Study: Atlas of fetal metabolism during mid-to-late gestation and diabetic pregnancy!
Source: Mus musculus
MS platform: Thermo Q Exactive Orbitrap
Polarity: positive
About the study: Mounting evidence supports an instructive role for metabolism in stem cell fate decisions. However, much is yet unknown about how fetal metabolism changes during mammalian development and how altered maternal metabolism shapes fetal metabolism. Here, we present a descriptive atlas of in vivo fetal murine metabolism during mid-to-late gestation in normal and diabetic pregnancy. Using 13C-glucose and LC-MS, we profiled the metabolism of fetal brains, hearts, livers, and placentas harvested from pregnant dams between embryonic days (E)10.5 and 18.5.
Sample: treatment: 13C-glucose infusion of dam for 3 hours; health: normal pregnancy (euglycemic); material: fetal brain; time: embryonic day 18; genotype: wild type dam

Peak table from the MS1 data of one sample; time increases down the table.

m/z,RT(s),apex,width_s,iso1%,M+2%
212.058,674,5.6e4,14,-,-
136.107,674,5.4e4,24,-,-
424.100,674,4.6e4,17,-,-
163.107,674,2.7e4,31,-,-
137.110,674,1.4e4,24,-,-
70.066,674,1.3e4,27,-,-
452.011,674,1.1e4,17,-,-
240.924,674,1.1e4,114,-,-
251.040,674,9.9e3,14,-,-
260.010,674,9.7e3,114,-,-
177.086,674,9.6e3,21,-,-
244.033,674,8.9e3,86,-,-
183.137,674,6.7e3,66,-,-
133.102,677,2.6e4,24,-,-
177.061,677,2.0e4,24,-,-
133.101,677,1.7e4,24,-,-
714.724,677,1.4e4,79,-,-
387.138,677,1.1e4,31,-,-
119.081,677,1.0e4,17,-,-
198.943,677,6.5e3,63,-,-
118.091,677,6.1e3,59,-,-
551.951,680,8.1e3,49,-,-
181.122,680,6.5e3,66,-,-
340.018,684,2.5e4,18,-,-
212.115,684,2.2e4,31,-,-
158.922,684,1.1e4,86,-,-
171.120,684,6.6e3,56,-,-
200.183,684,6.3e3,56,-,-
369.248,687,1.1e5,28,21,-
203.006,687,4.3e4,131,-,-
185.128,687,3.0e4,28,-,-
201.972,687,2.2e4,86,-,-
223.954,687,2.2e4,83,-,-
714.641,687,1.1e4,49,-,-
100.112,691,8.7e4,49,-,-
217.949,691,1.9e4,93,-,-
384.966,691,1.8e4,28,-,-
262.906,691,1.1e4,80,-,-
185.990,691,7.6e3,83,-,-
96.957,691,6.8e3,59,-,-
341.002,694,1.3e5,21,-,-
358.028,694,1.1e5,21,-,-
357.248,694,1.1e5,28,18,-
598.066,694,1.1e5,18,27,16
362.984,694,7.5e4,21,-,-
603.022,694,3.3e4,18,-,-
212.179,694,3.2e4,73,-,-
406.144,694,1.8e4,14,-,-
601.076,694,1.4e4,14,-,-
988.705,694,8.1e3,35,-,-
113.071,694,6.8e3,73,-,-
284.196,694,5.9e3,56,-,-
144.101,698,3.2e4,42,-,-
179.128,698,2.9e4,31,-,-
405.008,698,2.3e4,18,-,-
422.034,698,1.4e4,18,-,-
625.003,698,9.7e3,14,-,-
563.975,701,4.9e4,32,24,17
586.992,701,2.8e4,24,-,-
212.078,701,1.5e4,49,-,-
545.962,701,1.5e4,24,-,-
161.150,701,1.4e4,28,-,-
643.941,701,1.2e4,28,-,-
243.157,701,1.1e4,21,-,-
161.182,701,9.5e3,14,-,-
193.001,701,9.3e3,111,-,-
561.942,701,7.7e3,14,-,-
218.149,701,7.6e3,18,-,-
988.824,701,7.4e3,35,-,-
523.996,705,1.8e5,24,13,5
372.215,705,1.2e5,21,14,-
183.110,705,5.6e4,24,-,-
562.992,705,3.2e4,24,-,-
545.979,705,3.2e4,28,-,-
218.983,705,2.3e4,140,-,-
205.092,705,2.2e4,24,-,-
581.003,705,2.0e4,24,-,-
162.125,705,1.9e4,28,-,-
585.958,705,1.8e4,31,-,-
281.086,705,1.1e4,18,-,-
254.160,705,1.0e4,35,-,-
223.090,705,1.0e4,14,-,-
665.923,705,9.5e3,18,-,-
567.960,705,8.0e3,31,-,-
116.107,705,7.9e3,55,-,-
104.073,705,6.4e3,32,-,-
161.074,708,1.7e4,21,-,-
188.139,708,1.6e4,25,-,-
354.034,708,1.3e4,90,-,-
205.118,708,8.5e3,31,-,-
212.123,708,8.2e3,46,-,-
567.946,708,7.6e3,25,-,-
166.974,708,6.8e3,49,-,-
140.021,708,6.5e3,24,-,-
213.123,708,6.2e3,35,-,-
164.930,712,4.2e4,86,-,-
162.929,712,1.6e4,80,-,-
160.108,712,1.2e4,45,-,-
300.201,712,6.9e3,66,-,-
205.004,712,6.6e3,52,-,-
142.948,715,9.1e4,104,-,-
122.006,715,3.3e4,83,-,-
203.955,715,1.4e4,73,-,-
239.931,715,1.0e4,73,-,-
319.160,715,1.0e4,31,-,-
277.094,715,8.7e3,24,-,-
157.028,715,8.6e3,97,-,-
180.903,715,8.5e3,69,-,-
206.055,715,6.1e3,24,-,-
161.092,715,5.0e3,17,-,-
212.138,719,2.0e4,45,-,-
275.090,719,1.9e4,76,-,-
220.924,719,1.9e4,86,-,-
212.118,719,1.8e4,35,-,-
347.141,719,1.7e4,31,-,-
202.921,719,1.4e4,76,-,-
487.211,719,1.2e4,21,-,-
197.008,719,9.3e3,66,-,-
298.273,719,7.5e3,35,-,-
186.911,719,6.3e3,32,-,-
325.159,722,7.6e4,28,15,-
128.953,722,5.0e4,83,-,-
261.120,722,3.1e4,93,-,-
137.983,722,2.8e4,87,-,-
186.944,722,2.7e4,62,-,-
197.016,722,1.4e4,90,-,-
165.070,722,1.0e4,80,-,-
405.198,722,9.9e3,83,-,-
226.936,722,8.6e3,49,-,-
183.974,722,7.6e3,49,-,-
274.175,722,7.4e3,46,-,-
200.200,722,5.4e3,17,-,-
266.955,722,5.0e3,18,-,-
193.094,725,5.6e4,63,-,-
120.972,725,3.0e4,73,-,-
209.068,725,2.6e4,35,-,-
256.058,725,2.2e4,86,-,-
144.927,725,2.1e4,83,-,-
274.056,725,1.7e4,70,-,-
242.998,725,1.7e4,83,-,-
168.946,725,1.7e4,66,-,-
163.032,725,1.7e4,83,-,-
222.920,725,1.3e4,76,-,-
203.150,725,1.2e4,28,-,-
212.033,725,1.1e4,83,-,-
291.068,725,1.1e4,83,-,-
162.906,725,1.0e4,28,-,-
198.000,725,9.9e3,59,-,-
290.033,725,8.6e3,52,-,-
273.959,725,7.9e3,28,-,-
143.048,725,7.9e3,56,-,-
242.906,725,6.4e3,21,-,-
136.949,725,6.4e3,21,-,-
221.017,729,9.3e3,86,-,-
219.982,729,9.3e3,66,-,-
202.068,729,8.5e3,21,-,-
178.986,729,8.0e3,124,-,-
297.959,729,7.5e3,56,-,-
156.990,733,9.3e3,87,-,-
250.050,736,1.2e5,106,7,-
209.074,736,6.4e4,17,-,-
289.052,736,4.4e4,14,-,-
84.081,736,4.3e4,20,-,-
231.068,736,3.3e4,14,-,-
249.066,736,2.8e4,14,-,-
267.058,736,2.2e4,17,-,-
266.078,736,2.2e4,17,-,-
289.040,736,1.6e4,14,-,-
212.127,740,9.9e4,37,-,-
315.199,740,9.5e4,16,-,-
185.068,740,8.0e4,13,-,-
315.186,740,7.9e4,16,-,-
147.090,740,7.4e4,19,-,-
147.087,740,6.4e4,13,-,-
251.134,740,6.1e4,20,-,-
337.181,740,5.7e4,13,-,-
210.108,740,4.6e4,16,-,-
423.181,740,3.9e4,16,-,-
267.112,740,3.6e4,23,-,-
212.050,740,3.4e4,40,-,-
413.163,740,3.3e4,13,-,-
226.085,740,3.2e4,20,-,-
267.070,740,2.9e4,17,-,-
710.218,740,2.8e4,13,-,-
207.091,740,2.2e4,40,-,-
212.077,740,2.1e4,20,-,-
147.139,740,2.0e4,36,-,-
262.143,740,1.3e4,179,-,-
216.066,740,1.1e4,100,-,-
111.117,740,8.5e3,134,-,-
136.075,740,7.9e3,59,-,-
147.161,743,8.4e4,13,-,-
340.188,743,4.5e4,16,-,-
147.127,743,4.4e4,16,-,-
317.217,743,4.3e4,26,-,-
147.099,743,3.5e4,23,-,-
306.081,743,2.4e4,19,-,-
212.068,743,1.8e4,67,-,-
710.505,743,1.8e4,23,-,-
194.138,743,1.5e4,23,-,-
